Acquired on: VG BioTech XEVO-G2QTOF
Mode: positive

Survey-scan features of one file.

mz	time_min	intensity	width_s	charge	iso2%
158.007	7.42	3.0e2	1	-	-
169.976	7.42	2.9e2	1	-	-
159.963	7.42	3.2e2	1	-	-
154.993	7.42	2.8e2	1	-	-
184.987	7.43	4.4e2	3	-	-
169.978	7.43	2.8e2	1	-	-
182.985	7.44	5.6e2	5	-	-
139.989	7.46	3.2e2	1	-	-
111.521	7.47	4.2e2	4	-	-
113.018	7.47	3.1e2	1	-	-
139.986	7.47	2.9e2	1	-	-
130.970	7.47	6.3e2	1	-	-
137.987	7.48	3.1e2	2	-	-
169.977	7.48	3.3e2	3	-	-
113.964	7.49	3.0e2	3	-	-
182.989	7.49	6.5e2	1	-	-
154.989	7.49	4.7e2	2	-	-
156.967	7.49	3.0e2	2	-	-
110.521	7.51	3.1e2	3	-	-
171.148	7.52	3.4e2	1	-	-
160.075	7.52	3.0e2	2	-	-
154.991	7.53	4.7e2	3	-	-
169.975	7.53	3.3e2	1	-	-
199.989	7.54	5.0e2	1	-	-
141.955	7.54	3.1e2	1	-	-
113.016	7.54	3.1e2	1	-	-
182.985	7.54	5.3e2	2	-	-
130.007	7.54	2.7e2	1	-	-
139.987	7.55	3.2e2	1	-	-
110.522	7.55	4.2e2	1	-	-
176.972	7.55	2.6e2	2	-	-
158.003	7.56	4.9e2	4	-	-
147.971	7.56	2.7e2	2	1	-
171.995	7.56	3.8e2	1	-	-
130.008	7.56	2.7e2	1	-	-
112.520	7.56	2.6e2	0	-	-
128.951	7.57	4.3e2	2	-	-
171.992	7.57	3.8e2	1	-	-
111.521	7.58	4.7e2	1	-	-
113.964	7.58	2.8e2	1	-	-
159.964	7.58	2.7e2	1	-	-
113.016	7.58	2.8e2	2	-	-
154.995	7.59	4.0e2	1	-	-
154.989	7.60	3.0e2	1	-	-
113.966	7.61	3.1e2	1	-	-
137.988	7.61	2.9e2	3	-	-
184.986	7.61	5.5e2	3	-	-
169.977	7.61	3.8e2	3	-	-
159.964	7.61	3.1e2	3	-	-
228.272	7.62	3.0e2	1	-	-
139.989	7.62	2.9e2	2	-	-
171.991	7.64	2.7e2	2	-	-
130.969	7.64	5.1e2	0	-	-
111.523	7.64	3.9e2	1	-	-
171.148	7.64	3.1e2	3	-	-
113.964	7.64	3.1e2	2	-	-
112.519	7.64	2.7e2	2	-	-
228.269	7.65	3.0e2	1	-	-
130.007	7.65	2.8e2	1	-	-
111.521	7.65	3.8e2	2	-	-
169.979	7.66	3.4e2	0	-	-
113.016	7.67	2.8e2	2	-	-
139.988	7.67	3.2e2	3	-	-
199.988	7.67	3.7e2	3	-	-
171.994	7.67	3.4e2	1	-	-
186.981	7.68	2.7e2	4	-	-
113.966	7.70	3.2e2	1	-	-
111.521	7.70	5.0e2	2	-	-
128.951	7.70	4.2e2	2	-	-
113.963	7.70	3.9e2	2	-	-
159.963	7.71	2.7e2	1	-	-
154.991	7.71	5.4e2	3	-	-
199.987	7.72	4.6e2	1	-	-
137.985	7.72	3.2e2	1	-	-
139.987	7.72	2.8e2	1	-	-
110.521	7.72	3.2e2	3	-	-
159.968	7.73	3.7e2	1	-	-
112.518	7.73	3.3e2	1	-	-
149.027	7.73	3.2e2	1	-	-
177.054	7.73	3.4e2	1	-	-
171.996	7.74	2.8e2	1	-	-
158.001	7.74	2.6e2	1	-	-
177.059	7.74	2.8e2	1	-	-
113.015	7.74	3.6e2	1	-	-
199.990	7.74	3.2e2	1	-	-
184.986	7.75	6.1e2	5	-	-
111.525	7.75	2.8e2	1	-	-
110.523	7.75	3.1e2	1	-	-
169.978	7.75	3.2e2	3	-	-
137.989	7.75	3.1e2	2	-	-
141.961	7.76	3.8e2	1	-	-
177.055	7.76	5.3e2	3	-	-
186.980	7.76	3.3e2	1	-	-
156.969	7.77	3.6e2	1	1	-
149.023	7.77	4.8e2	3	-	-
199.991	7.77	3.9e2	1	-	-
154.993	7.78	5.6e2	0	-	-
159.965	7.78	2.9e2	1	-	-
139.986	7.78	2.7e2	0	-	-
171.147	7.79	2.8e2	2	-	-
109.023	7.79	2.6e2	0	-	-
169.976	7.80	3.0e2	3	-	-
154.993	7.80	2.9e2	1	-	-
184.982	7.80	3.1e2	1	-	-
113.962	7.80	3.0e2	1	-	-
171.992	7.80	3.0e2	1	-	-
113.016	7.80	3.3e2	1	-	-
137.988	7.81	4.2e2	1	-	-
158.002	7.81	4.0e2	1	-	-
177.050	7.81	3.1e2	0	-	-
112.519	7.82	2.7e2	2	-	-
184.988	7.82	5.1e2	1	-	-
139.987	7.83	3.3e2	1	-	-
171.992	7.83	3.5e2	2	-	-
186.982	7.83	3.9e2	0	-	-
199.986	7.84	3.5e2	3	-	-
154.990	7.84	3.4e2	2	-	-
113.962	7.85	3.3e2	1	-	-
112.518	7.86	2.8e2	0	-	-
110.523	7.86	3.2e2	2	-	-
137.988	7.86	3.2e2	3	-	-
110.519	7.86	3.0e2	1	-	-
199.988	7.86	4.8e2	1	-	-
113.966	7.88	2.8e2	1	-	-
156.965	7.88	2.8e2	1	-	-
169.976	7.88	4.6e2	1	-	-
141.959	7.88	5.3e2	1	-	-
111.521	7.88	5.3e2	1	-	-
169.979	7.88	3.0e2	1	-	-
199.991	7.89	3.8e2	2	-	-
112.517	7.89	2.8e2	1	-	-
158.004	7.90	4.6e2	0	-	-
139.988	7.90	3.3e2	2	-	-
182.986	7.91	5.6e2	5	-	-
113.017	7.91	3.4e2	3	-	-
128.951	7.93	4.6e2	2	-	-
158.003	7.93	3.5e2	2	-	-
186.981	7.93	3.2e2	1	-	-
112.517	7.93	2.8e2	1	-	-
171.990	7.93	2.8e2	1	-	-
158.001	7.94	3.8e2	3	-	-
199.992	7.94	3.5e2	1	-	-
182.985	7.95	6.2e2	7	-	-
111.521	7.95	5.0e2	2	-	-
199.987	7.95	3.9e2	3	-	-
141.961	7.95	4.0e2	1	-	-
186.982	7.95	3.4e2	1	-	-
158.005	7.96	3.2e2	1	-	-
110.521	7.96	3.6e2	4	-	-
156.968	7.96	2.6e2	1	-	-
137.989	7.97	3.2e2	2	-	-
113.017	7.97	2.8e2	2	-	-
456.687	7.98	3.0e2	1	-	-
156.965	7.99	2.6e2	1	-	-
112.518	8.00	3.0e2	2	-	-
171.993	8.00	3.2e2	2	-	-
236.938	8.00	2.6e2	1	-	-
199.987	8.01	4.0e2	0	-	-
141.961	8.01	4.5e2	2	-	-
113.018	8.01	2.9e2	3	-	-
199.989	8.02	4.1e2	2	-	-
158.002	8.02	3.9e2	2	-	-
137.989	8.02	4.1e2	1	-	-
113.015	8.02	2.8e2	2	-	-
186.985	8.03	2.7e2	1	-	-
113.964	8.03	3.6e2	3	-	-
139.988	8.04	4.8e2	3	-	-
184.987	8.05	5.2e2	3	-	-
195.996	8.05	3.1e2	1	-	-
111.519	8.06	3.7e2	2	-	-
186.984	8.06	3.5e2	1	-	-
171.994	8.06	3.6e2	1	-	-
137.989	8.07	2.9e2	1	-	-
154.990	8.07	5.1e2	3	-	-
111.522	8.07	5.6e2	4	-	-
113.018	8.07	3.3e2	1	-	-
169.976	8.07	3.0e2	3	-	-
199.990	8.07	3.4e2	1	-	-
112.519	8.09	3.5e2	1	-	-
171.149	8.10	3.0e2	1	-	-
139.988	8.10	3.7e2	2	-	-
186.982	8.10	3.1e2	2	-	-
182.964	8.11	2.9e2	1	-	-
169.975	8.11	2.7e2	1	-	-
158.003	8.12	3.6e2	6	-	-
128.951	8.12	3.5e2	1	-	-
199.991	8.12	2.6e2	2	-	-
159.966	8.13	3.8e2	1	-	-
169.979	8.14	3.9e2	1	1	-
182.986	8.15	5.7e2	4	-	-
113.966	8.15	2.7e2	3	-	-
199.988	8.15	3.7e2	4	-	-
141.959	8.16	5.5e2	9	-	-
171.991	8.16	2.9e2	1	-	-
113.963	8.17	3.6e2	2	-	-
131.533	8.17	3.1e2	2	-	-
169.977	8.19	3.3e2	3	-	-
112.518	8.19	3.0e2	2	-	-
110.524	8.20	3.1e2	1	-	-
186.982	8.20	3.1e2	1	-	-
113.017	8.21	3.8e2	1	-	-
110.521	8.21	3.9e2	9	-	-
171.148	8.21	3.1e2	1	-	-
111.521	8.21	5.6e2	1	-	-
318.300	8.22	2.8e2	2	-	-
137.987	8.22	4.0e2	1	-	-
199.988	8.24	4.2e2	1	-	-
141.956	8.24	3.2e2	1	-	-
128.951	8.25	3.2e2	2	-	-
154.990	8.25	3.8e2	2	-	-
158.004	8.25	3.3e2	1	-	-
186.983	8.26	3.1e2	2	-	-
159.965	8.27	3.1e2	1	-	-
169.979	8.28	3.6e2	1	-	-
154.989	8.28	4.0e2	3	-	-
113.018	8.29	3.7e2	1	-	-
171.149	8.29	3.5e2	1	-	-
110.520	8.29	2.7e2	1	-	-
199.989	8.29	3.7e2	1	-	-
139.988	8.29	4.0e2	5	-	-
169.977	8.30	2.9e2	2	-	-
113.965	8.31	2.8e2	2	-	-
171.995	8.31	2.8e2	1	-	-
110.522	8.31	3.1e2	1	-	-
158.003	8.31	2.7e2	1	-	-
154.992	8.32	3.4e2	1	-	-
113.016	8.33	3.4e2	4	-	-
112.520	8.33	3.0e2	0	-	-
171.993	8.33	4.2e2	1	-	-
154.990	8.34	3.6e2	0	-	-
159.965	8.35	3.3e2	3	-	-
158.003	8.35	3.1e2	2	-	-
139.988	8.36	3.8e2	2	-	-
137.988	8.36	2.9e2	1	-	-
141.959	8.36	6.1e2	2	-	-
154.990	8.36	3.8e2	1	-	-
171.991	8.37	2.6e2	1	-	-
113.965	8.38	3.5e2	0	-	-
113.019	8.38	2.9e2	1	-	-
171.995	8.39	2.8e2	1	-	-
169.976	8.39	2.8e2	1	-	-
171.991	8.39	2.8e2	2	-	-
199.988	8.40	3.9e2	1	-	-
186.980	8.40	3.8e2	1	-	-
112.519	8.41	3.8e2	2	-	-
140.996	8.42	2.8e2	1	-	-
110.520	8.42	4.2e2	2	-	-
110.523	8.42	3.2e2	1	-	-
171.150	8.43	2.9e2	3	-	-
137.987	8.43	2.6e2	1	-	-
156.989	8.43	2.8e2	1	-	-
112.520	8.44	3.8e2	1	-	-
111.519	8.44	4.0e2	1	-	-
139.987	8.44	3.3e2	2	-	-
140.996	8.44	3.0e2	0	-	-
199.988	8.45	3.7e2	1	-	-
156.966	8.45	3.0e2	1	-	-
112.518	8.46	4.5e2	1	-	-
199.991	8.46	4.0e2	1	-	-
113.964	8.47	3.2e2	4	-	-
325.237	8.47	3.0e2	1	-	-
186.982	8.48	4.4e2	2	-	-
154.990	8.48	3.4e2	1	-	-
111.521	8.48	5.3e2	1	-	-
129.127	8.48	3.8e2	3	-	-
199.988	8.49	4.4e2	1	-	-
128.950	8.49	3.1e2	2	-	-
171.150	8.50	2.7e2	1	-	-
112.517	8.50	3.5e2	1	-	-
186.981	8.50	2.9e2	1	-	-
137.987	8.51	3.1e2	1	-	-
130.008	8.51	2.6e2	1	-	-
184.989	8.51	5.4e2	2	-	-
113.016	8.51	3.9e2	2	-	-
186.985	8.52	3.7e2	1	-	-
140.997	8.52	2.6e2	1	-	-
195.995	8.53	2.8e2	1	-	-
158.004	8.53	3.6e2	2	-	-
199.987	8.53	3.4e2	3	-	-
241.883	8.53	2.6e2	1	-	-
113.019	8.54	3.6e2	1	-	-
154.991	8.56	4.1e2	1	-	-
169.978	8.56	3.3e2	3	-	-
141.958	8.56	4.9e2	2	-	-
110.521	8.56	4.0e2	5	-	-
112.519	8.56	2.7e2	5	-	-
158.003	8.57	4.1e2	2	-	-
111.521	8.58	5.0e2	1	-	-
154.988	8.58	3.4e2	1	-	-
141.961	8.58	4.6e2	3	-	-
128.950	8.59	3.7e2	3	-	-
111.523	8.60	4.6e2	3	-	-
113.016	8.60	3.5e2	3	-	-
159.963	8.61	3.4e2	1	-	-
130.969	8.61	3.3e2	1	-	-
112.518	8.61	3.4e2	1	-	-
154.991	8.62	4.1e2	1	-	-
110.524	8.62	3.0e2	2	-	-
137.986	8.63	3.3e2	1	-	-
128.950	8.63	2.9e2	3	-	-
171.991	8.64	3.0e2	1	-	-
156.988	8.64	2.6e2	1	-	-
154.989	8.64	3.8e2	2	-	-
112.519	8.64	3.6e2	1	-	-
130.968	8.64	3.2e2	1	-	-
113.963	8.64	3.5e2	5	-	-
111.524	8.65	4.1e2	1	-	-
171.149	8.65	3.0e2	3	1	-
186.981	8.65	4.3e2	1	-	-
110.520	8.66	4.3e2	3	-	-
130.007	8.66	2.7e2	0	-	-
109.023	8.67	3.5e2	0	-	-
220.179	8.67	3.4e2	4	-	-
353.273	8.67	2.9e2	1	-	-
111.117	8.67	3.1e2	2	-	-
241.883	8.68	2.8e2	2	-	-
111.521	8.68	6.2e2	3	-	-
139.990	8.68	4.8e2	2	-	-
199.986	8.68	3.2e2	4	-	-
353.268	8.68	4.1e2	2	-	-
112.519	8.69	4.9e2	2	-	-
110.523	8.69	3.9e2	1	-	-
141.957	8.69	4.5e2	2	-	-
169.979	8.69	3.2e2	1	-	-
159.964	8.70	2.7e2	1	-	-
141.961	8.70	4.8e2	1	-	-
182.989	8.70	3.3e2	1	-	-
154.990	8.71	5.0e2	2	-	-
199.987	8.72	4.0e2	4	-	-
182.961	8.72	2.9e2	1	-	-
112.517	8.72	3.5e2	2	-	-
141.983	8.73	2.6e2	2	-	-
109.022	8.73	2.9e2	0	-	-
139.988	8.73	4.6e2	2	-	-
171.153	8.74	2.8e2	1	-	-
141.958	8.74	5.2e2	1	-	-
137.987	8.75	2.7e2	1	-	-
171.150	8.75	3.8e2	1	-	-
154.993	8.75	3.0e2	1	-	-
171.990	8.75	2.6e2	1	-	-
128.952	8.76	3.0e2	1	-	-
157.998	8.76	3.2e2	1	-	-
156.966	8.76	3.1e2	0	-	-
112.520	8.76	3.1e2	1	-	-
140.996	8.76	3.4e2	2	-	-
130.965	8.76	3.8e2	2	-	-
186.981	8.77	3.3e2	4	-	-
110.521	8.77	4.5e2	2	-	-
154.990	8.77	3.9e2	5	-	-
137.988	8.77	2.6e2	4	-	-
112.517	8.78	2.9e2	1	-	-
113.017	8.78	3.4e2	3	-	-
159.966	8.78	2.7e2	1	-	-
128.951	8.79	3.4e2	1	-	-
109.021	8.79	3.1e2	1	-	-
111.523	8.80	4.6e2	2	-	-
154.988	8.80	3.7e2	1	-	-
182.983	8.80	4.7e2	1	-	-
158.001	8.80	3.0e2	1	-	-
137.986	8.81	2.7e2	1	-	-
110.523	8.81	2.7e2	1	-	-
112.519	8.81	3.4e2	2	-	-
169.979	8.82	2.6e2	1	-	-
111.521	8.82	6.5e2	5	-	-
199.988	8.82	3.1e2	3	-	-
186.979	8.83	2.8e2	1	-	-
113.019	8.83	3.2e2	1	-	-
112.520	8.83	3.5e2	0	-	-
141.959	8.84	4.7e2	1	1	40
223.986	8.84	2.8e2	3	-	-
130.966	8.84	5.3e2	2	-	-
113.964	8.84	3.5e2	3	-	-
139.989	8.84	4.3e2	1	-	-
131.532	8.86	2.8e2	0	-	-
113.019	8.86	3.0e2	1	-	-
154.990	8.86	4.0e2	1	-	-
186.982	8.86	3.8e2	2	-	-
143.960	8.87	3.0e2	1	-	-
182.988	8.87	5.2e2	1	-	-
128.949	8.88	3.2e2	1	-	-
141.957	8.89	4.7e2	3	-	-
181.121	8.90	2.8e2	1	-	-
182.987	8.90	5.2e2	1	-	-
241.885	8.90	2.7e2	1	-	-
186.979	8.91	4.2e2	1	-	-
139.989	8.91	5.6e2	3	-	-
169.978	8.91	2.9e2	1	-	-
182.985	8.92	5.7e2	2	-	-
141.959	8.92	5.2e2	1	-	-
199.986	8.92	2.8e2	1	-	-
169.977	8.92	2.9e2	1	-	-
154.988	8.93	3.4e2	1	-	-
154.992	8.93	4.6e2	1	-	-
110.521	8.94	4.0e2	1	-	-
282.914	8.94	3.6e2	1	-	-
113.017	8.95	5.6e2	1	-	-
100.510	8.95	3.2e2	1	-	-
112.520	8.96	3.5e2	1	-	-
199.990	8.96	3.1e2	1	-	-
143.959	8.96	2.8e2	1	-	-
